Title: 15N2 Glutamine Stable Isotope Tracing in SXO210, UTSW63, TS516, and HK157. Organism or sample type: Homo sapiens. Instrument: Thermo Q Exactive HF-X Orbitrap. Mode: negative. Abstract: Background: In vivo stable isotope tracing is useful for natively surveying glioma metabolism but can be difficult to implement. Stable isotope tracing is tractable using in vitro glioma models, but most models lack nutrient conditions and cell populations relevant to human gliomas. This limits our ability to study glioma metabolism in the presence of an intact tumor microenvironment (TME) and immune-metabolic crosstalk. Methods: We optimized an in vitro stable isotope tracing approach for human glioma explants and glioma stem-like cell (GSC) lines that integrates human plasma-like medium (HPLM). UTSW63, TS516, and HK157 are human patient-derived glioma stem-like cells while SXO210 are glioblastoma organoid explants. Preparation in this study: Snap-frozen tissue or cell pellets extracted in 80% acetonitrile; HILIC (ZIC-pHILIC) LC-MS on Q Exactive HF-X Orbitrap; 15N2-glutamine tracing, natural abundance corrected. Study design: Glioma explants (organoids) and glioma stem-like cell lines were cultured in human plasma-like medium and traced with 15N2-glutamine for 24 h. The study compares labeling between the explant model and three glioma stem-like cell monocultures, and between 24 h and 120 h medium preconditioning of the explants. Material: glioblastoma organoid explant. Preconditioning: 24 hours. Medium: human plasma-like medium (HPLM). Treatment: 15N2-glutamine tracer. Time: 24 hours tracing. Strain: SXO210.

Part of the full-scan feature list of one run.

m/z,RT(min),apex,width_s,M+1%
314.980,6.92,7.0e4,8,-
136.863,6.92,6.3e4,8,-
360.990,6.92,6.2e4,90,-
141.030,6.92,5.5e4,8,-
236.971,6.92,5.5e4,35,-
112.015,6.92,5.0e4,11,-
502.947,6.92,4.8e4,15,-
276.936,6.92,4.5e4,18,-
146.908,6.92,4.1e4,26,-
147.030,6.92,4.0e4,7,-
130.992,6.92,3.8e4,16,-
244.965,6.94,2.5e5,19,-
374.992,6.94,6.6e4,16,-
165.021,6.98,9.7e4,12,-
400.867,6.98,3.7e4,12,-
238.994,7.00,1.0e5,48,-
141.014,7.00,7.6e4,33,-
146.082,7.00,6.4e4,7,-
278.986,7.00,6.0e4,58,-
202.987,7.02,4.6e5,12,-
142.975,7.02,4.4e5,15,-
242.966,7.02,3.4e5,16,-
223.020,7.02,2.7e5,34,8
116.934,7.02,1.4e5,59,-
220.119,7.02,1.3e5,9,-
146.046,7.02,1.1e5,7,-
160.977,7.02,1.0e5,5,-
203.023,7.02,9.0e4,15,-
263.012,7.02,8.2e4,33,-
215.023,7.02,8.0e4,8,-
286.916,7.02,7.9e4,10,-
256.086,7.02,7.6e4,15,-
226.954,7.02,5.3e4,35,-
436.975,7.02,5.2e4,13,-
463.012,7.02,5.2e4,15,-
147.030,7.02,5.1e4,8,-
421.002,7.02,5.0e4,20,-
89.941,7.02,4.5e4,21,-
241.973,7.02,4.3e4,18,-
219.007,7.02,4.3e4,26,-
368.976,7.02,4.1e4,14,-
244.985,7.02,3.8e4,12,-
272.969,7.02,3.8e4,28,-
365.031,7.02,3.7e4,22,-
311.974,7.02,3.6e4,16,-
180.066,7.03,4.1e5,8,-
134.865,7.03,1.3e5,13,-
93.046,7.03,1.2e5,6,-
256.995,7.03,1.1e5,33,-
187.010,7.03,8.2e4,15,-
202.026,7.03,7.9e4,20,-
220.996,7.03,7.4e4,20,-
124.991,7.03,7.2e4,8,-
225.256,7.03,7.0e4,9,-
144.030,7.03,5.4e4,6,-
354.972,7.03,5.2e4,31,-
156.066,7.03,5.0e4,15,-
79.957,7.03,5.0e4,9,-
482.928,7.03,4.4e4,27,-
144.973,7.03,3.9e4,10,-
128.959,7.03,3.8e4,15,-
154.965,7.03,3.7e4,16,-
169.087,7.03,3.6e4,19,-
137.035,7.05,6.5e5,7,-
128.010,7.05,1.7e5,13,-
99.007,7.07,4.0e5,6,-
119.059,7.07,1.5e5,19,-
119.039,7.07,5.6e4,12,-
119.042,7.07,4.0e4,22,-
102.020,7.09,5.7e5,12,-
165.058,7.09,1.1e5,19,-
201.113,7.09,9.5e4,12,-
179.035,7.09,4.9e4,27,-
155.037,7.09,4.8e4,6,-
157.027,7.09,4.4e4,24,-
223.798,7.09,4.2e4,9,-
212.979,7.11,3.9e4,16,-
120.038,7.15,4.7e5,62,-
156.912,7.15,6.7e4,42,-
466.953,7.15,4.9e4,21,-
121.054,7.15,3.6e4,19,-
140.986,7.17,2.8e5,6,-
147.946,7.17,2.5e5,38,-
246.981,7.17,2.2e5,44,-
119.011,7.17,1.3e5,9,-
344.958,7.17,1.3e5,42,-
328.984,7.17,1.3e5,20,-
302.947,7.17,1.2e5,22,-
99.009,7.17,1.2e5,17,-
222.134,7.17,1.0e5,18,-
141.020,7.17,9.9e4,20,-
302.890,7.17,8.8e4,30,-
384.893,7.17,7.2e4,25,-
338.998,7.17,6.4e4,24,-
352.945,7.17,4.0e4,17,-
220.944,7.19,2.2e5,43,-
204.970,7.19,1.4e5,30,-
149.945,7.19,1.2e5,36,-
204.913,7.19,7.8e4,27,-
141.020,7.19,7.6e4,16,-
400.924,7.19,6.6e4,35,-
410.987,7.19,5.4e4,35,-
318.864,7.19,4.5e4,9,-
524.938,7.19,3.8e4,8,-
114.936,7.21,3.0e5,43,-
116.928,7.21,2.0e5,30,-
278.929,7.21,1.0e5,44,-
360.932,7.21,9.6e4,24,-
442.935,7.21,7.1e4,8,-
384.951,7.21,7.0e4,18,-
426.961,7.21,6.2e4,21,-
345.015,7.21,4.9e4,43,-
236.992,7.21,4.3e4,13,-
144.975,7.21,3.9e4,24,-
334.895,7.21,3.7e4,8,-
387.026,7.21,3.7e4,26,-
197.852,7.23,1.6e5,25,-
220.887,7.23,1.1e5,28,-
271.105,7.23,1.1e5,17,-
253.217,7.23,4.5e4,13,-
87.020,7.23,4.4e4,7,-
94.972,7.23,4.4e4,24,-
280.957,7.23,4.3e4,12,-
400.867,7.23,4.2e4,8,-
220.083,7.23,3.8e4,7,-
368.977,7.23,3.8e4,10,-
262.955,7.25,2.7e5,48,-
119.059,7.25,1.4e5,30,-
141.048,7.25,1.3e5,22,-
318.921,7.25,9.4e4,28,-
257.019,7.25,7.5e4,10,-
286.974,7.25,7.3e4,23,-
368.919,7.25,6.9e4,16,-
79.957,7.25,6.9e4,22,-
305.023,7.25,6.4e4,45,-
103.957,7.25,6.2e4,23,-
173.057,7.25,4.8e4,6,-
180.088,7.27,2.3e5,15,-
136.007,7.27,1.6e5,15,-
362.906,7.27,4.7e4,22,-
101.080,7.27,4.2e4,21,-
152.996,7.29,1.2e5,7,-
195.855,7.29,9.1e4,23,-
212.835,7.29,7.9e4,36,-
214.833,7.29,6.8e4,46,-
156.067,7.29,5.4e4,23,-
216.088,7.29,4.8e4,9,-
184.061,7.29,4.1e4,22,-
102.056,7.30,1.3e5,23,-
224.165,7.30,8.3e4,36,-
192.088,7.30,7.9e4,16,-
267.010,7.30,7.8e4,3,-
228.018,7.30,7.1e4,8,-
165.006,7.30,4.3e4,16,-
199.134,7.30,4.1e4,35,-
235.953,7.32,2.9e5,17,-
236.918,7.32,1.1e5,41,-
248.057,7.32,9.5e4,25,-
209.024,7.32,6.4e4,16,-
144.103,7.32,4.3e4,6,-
145.014,7.32,4.0e4,9,-
164.979,7.34,2.8e5,8,-
181.009,7.34,2.4e5,37,-
254.961,7.34,1.9e5,28,-
181.072,7.34,1.6e5,16,-
370.869,7.34,1.4e5,12,-
195.044,7.34,9.1e4,13,-
314.928,7.34,9.0e4,10,-
313.931,7.34,7.9e4,17,-
165.041,7.34,6.8e4,17,-
139.999,7.34,5.7e4,25,-
173.082,7.34,5.3e4,23,-
185.045,7.34,4.2e4,17,-
247.040,7.34,4.0e4,8,-
330.902,7.34,4.0e4,12,-
90.971,7.36,9.0e4,35,-
96.977,7.36,8.4e4,14,-
123.056,7.36,6.6e4,23,-
154.998,7.36,5.9e4,18,-
150.002,7.36,5.4e4,45,-
94.963,7.36,3.7e4,7,-
152.002,7.38,5.1e5,12,-
165.058,7.38,3.6e5,13,-
127.076,7.38,2.4e5,8,-
132.030,7.38,1.5e5,12,-
196.983,7.38,8.0e4,31,-
165.026,7.38,5.9e4,16,-
233.154,7.38,5.1e4,31,-
187.061,7.38,4.8e4,13,-
339.928,7.38,4.3e4,8,-
286.953,7.38,4.2e4,17,-
186.113,7.38,4.1e4,9,-
378.880,7.38,3.9e4,12,-
344.833,7.38,3.7e4,21,-
122.022,7.40,1.9e5,50,-
176.826,7.40,1.4e5,8,-
183.974,7.40,1.3e5,41,-
119.038,7.40,1.0e5,21,-
171.834,7.40,8.9e4,6,-
538.860,7.40,8.9e4,22,-
99.020,7.40,6.6e4,27,-
356.898,7.40,5.3e4,27,-
383.114,7.40,5.0e4,6,-
374.920,7.40,4.2e4,21,-
165.015,7.42,2.7e5,5,-
164.039,7.42,9.5e4,8,-
192.051,7.42,8.9e4,12,-
227.201,7.42,8.7e4,51,-
373.045,7.42,7.0e4,21,-
259.921,7.42,5.0e4,8,-
199.849,7.42,4.1e4,22,-
99.045,7.42,4.0e4,29,-
121.005,7.44,1.1e5,12,-
77.040,7.44,7.4e4,18,-
139.984,7.44,6.2e4,7,-
177.040,7.44,5.7e4,22,-
260.980,7.44,5.1e4,10,-
221.082,7.44,5.0e4,35,-
203.023,7.44,4.4e4,6,-
94.972,7.44,3.7e4,10,-
282.207,7.44,3.7e4,9,-
165.059,7.46,3.9e5,8,12
71.014,7.46,1.5e5,10,-
292.946,7.46,1.2e5,24,-
174.962,7.46,1.0e5,28,-
242.052,7.46,9.6e4,9,-
304.879,7.46,6.6e4,21,-
289.061,7.46,6.3e4,6,-
225.062,7.46,3.7e4,13,-
165.015,7.48,2.6e5,7,-
158.970,7.48,1.4e5,30,-
140.002,7.48,9.0e4,8,-
153.030,7.48,8.1e4,39,-
217.108,7.48,4.9e4,8,-
276.943,7.48,4.6e4,16,-
101.042,7.48,4.4e4,27,-
282.033,7.48,4.2e4,7,-
214.974,7.48,3.9e4,7,-
239.077,7.50,1.7e5,13,-
225.254,7.50,1.6e5,18,-
241.217,7.50,9.9e4,21,-
440.883,7.50,9.2e4,29,-
293.891,7.50,6.0e4,17,-
136.863,7.50,5.7e4,8,-
255.238,7.50,5.5e4,22,-
338.984,7.50,5.3e4,13,-
80.965,7.50,5.2e4,12,-
165.058,7.52,3.6e5,8,-
298.886,7.52,2.1e5,21,-
218.920,7.52,1.0e5,17,-
262.909,7.52,8.8e4,14,-
168.050,7.52,6.1e4,29,-
112.040,7.52,5.3e4,40,-
200.023,7.54,5.2e5,9,-
300.883,7.54,2.8e5,18,-
176.826,7.54,2.6e5,13,-
173.831,7.54,1.8e5,15,-
302.881,7.54,1.7e5,17,-
340.924,7.54,1.6e5,30,-
418.901,7.54,1.2e5,21,-
175.828,7.54,9.2e4,10,-
147.030,7.54,7.7e4,29,-
522.886,7.54,6.2e4,24,-
297.243,7.54,5.4e4,31,-
316.879,7.54,4.0e4,12,-
155.947,7.55,1.8e5,28,-
169.834,7.55,1.0e5,13,-
96.960,7.55,8.8e4,24,-
125.097,7.55,8.6e4,7,-
456.857,7.55,8.4e4,24,-
220.916,7.55,7.2e4,21,-
264.906,7.55,6.5e4,29,-
199.097,7.55,6.5e4,26,-
178.823,7.55,5.0e4,14,-
192.880,7.55,4.1e4,10,-
434.876,7.57,6.3e4,17,-
141.030,7.57,5.6e4,13,-
286.953,7.57,5.5e4,5,-
260.917,7.57,4.8e4,20,-
76.970,7.59,4.6e5,21,-
125.900,7.59,3.2e5,39,-
142.996,7.59,1.3e5,51,-
94.982,7.59,1.3e5,16,-
144.975,7.59,9.6e4,10,-
122.976,7.59,9.3e4,26,-
141.049,7.59,7.8e4,20,-
123.904,7.59,7.1e4,26,-
165.035,7.59,6.4e4,21,-
272.097,7.59,5.0e4,43,-
156.030,7.59,5.0e4,9,-
173.957,7.61,6.0e5,32,-
325.184,7.61,5.1e5,25,24
140.986,7.61,2.4e5,17,-
127.897,7.61,1.4e5,41,-
130.051,7.61,1.4e5,10,-
231.995,7.61,1.3e5,9,-
268.901,7.61,1.0e5,14,-
121.039,7.61,1.0e5,58,-
364.889,7.61,8.4e4,11,-
87.047,7.61,7.5e4,10,-
358.880,7.61,6.3e4,23,-
139.938,7.61,5.8e4,34,-
184.938,7.61,5.6e4,10,-
135.030,7.63,4.8e5,11,-
174.955,7.63,4.3e5,30,-
272.883,7.63,2.1e5,26,-
94.963,7.63,8.5e4,22,-
505.135,7.63,8.2e4,13,-
215.023,7.63,6.3e4,9,-
125.024,7.63,5.1e4,9,-
293.177,7.63,4.4e4,13,-
311.169,7.65,4.6e5,29,20
287.052,7.65,2.9e5,7,-
139.007,7.65,2.8e5,23,-
339.200,7.65,2.4e5,30,-
310.902,7.65,2.0e5,14,-
152.044,7.65,1.8e5,9,-
101.062,7.65,1.4e5,5,-
237.091,7.65,1.1e5,20,-
156.944,7.65,1.0e5,30,-
129.092,7.65,9.9e4,28,-
234.047,7.65,7.4e4,7,-
499.149,7.65,4.8e4,6,-
223.798,7.65,3.8e4,14,-
265.148,7.67,5.6e5,30,16
212.065,7.67,3.1e5,9,-
135.971,7.67,2.5e5,44,-
215.056,7.67,1.9e5,13,-
188.021,7.67,1.7e5,9,-
297.153,7.67,1.7e5,26,-
100.986,7.67,1.6e5,10,-
96.977,7.67,1.5e5,15,-
171.006,7.67,1.3e5,8,-
233.978,7.67,1.3e5,21,-
112.052,7.67,1.3e5,17,-
283.113,7.67,1.2e5,8,-
221.049,7.67,9.5e4,5,-
299.026,7.67,9.2e4,31,-
288.997,7.67,8.9e4,9,-
114.980,7.67,8.7e4,35,-
228.039,7.67,7.6e4,7,-
190.018,7.67,6.4e4,9,-
274.881,7.67,3.7e4,8,-
242.080,7.69,6.1e5,9,-
316.116,7.69,5.8e5,9,-
76.970,7.69,5.1e5,13,-
165.015,7.69,4.3e5,11,-
168.018,7.69,4.1e5,8,-
166.981,7.69,3.5e5,7,-
167.017,7.69,2.4e5,7,-
111.020,7.69,2.2e5,16,-
121.004,7.69,2.1e5,24,-
146.025,7.69,2.1e5,96,-
124.015,7.69,2.0e5,9,-
292.016,7.69,1.5e5,8,-
71.014,7.69,1.4e5,10,-
213.077,7.69,8.0e4,7,-
338.984,7.69,7.7e4,13,-
283.191,7.69,6.8e4,20,-
182.032,7.69,5.8e4,6,-
167.013,7.69,5.4e4,15,-
333.048,7.71,4.5e5,9,-
336.046,7.71,1.9e5,7,-
340.986,7.71,1.8e5,10,-
298.114,7.71,1.7e5,5,-
191.056,7.71,1.4e5,6,-
221.025,7.71,1.3e5,44,-
72.009,7.71,1.0e5,16,-
119.032,7.71,9.9e4,26,-
270.935,7.71,9.8e4,22,-
281.248,7.71,9.1e4,34,-
126.019,7.71,9.0e4,33,-
149.045,7.71,8.4e4,14,-
227.092,7.71,6.1e4,33,-
224.980,7.71,6.1e4,6,-
239.140,7.71,5.9e4,26,-
221.800,7.71,5.9e4,22,-
139.975,7.71,5.3e4,14,-
73.029,7.73,4.6e5,45,-
179.056,7.73,4.1e5,16,-
113.024,7.73,3.2e5,29,-
121.054,7.73,2.1e5,9,-
361.007,7.73,2.0e5,13,-
355.010,7.73,1.8e5,6,-
289.995,7.73,1.6e5,9,-
88.042,7.73,1.5e5,13,-
243.087,7.73,1.2e5,15,-
160.949,7.73,7.1e4,25,-
199.061,7.73,7.1e4,25,-
225.007,7.73,6.7e4,14,-
173.082,7.73,5.7e4,11,-
185.045,7.73,5.2e4,20,-
165.016,7.75,3.0e5,14,-
95.980,7.75,2.3e5,28,-
77.040,7.75,1.3e5,13,-
137.996,7.75,1.2e5,37,-
292.036,7.75,9.2e4,8,-
179.014,7.75,8.6e4,32,-
416.962,7.75,8.4e4,14,-
248.945,7.75,7.9e4,6,-
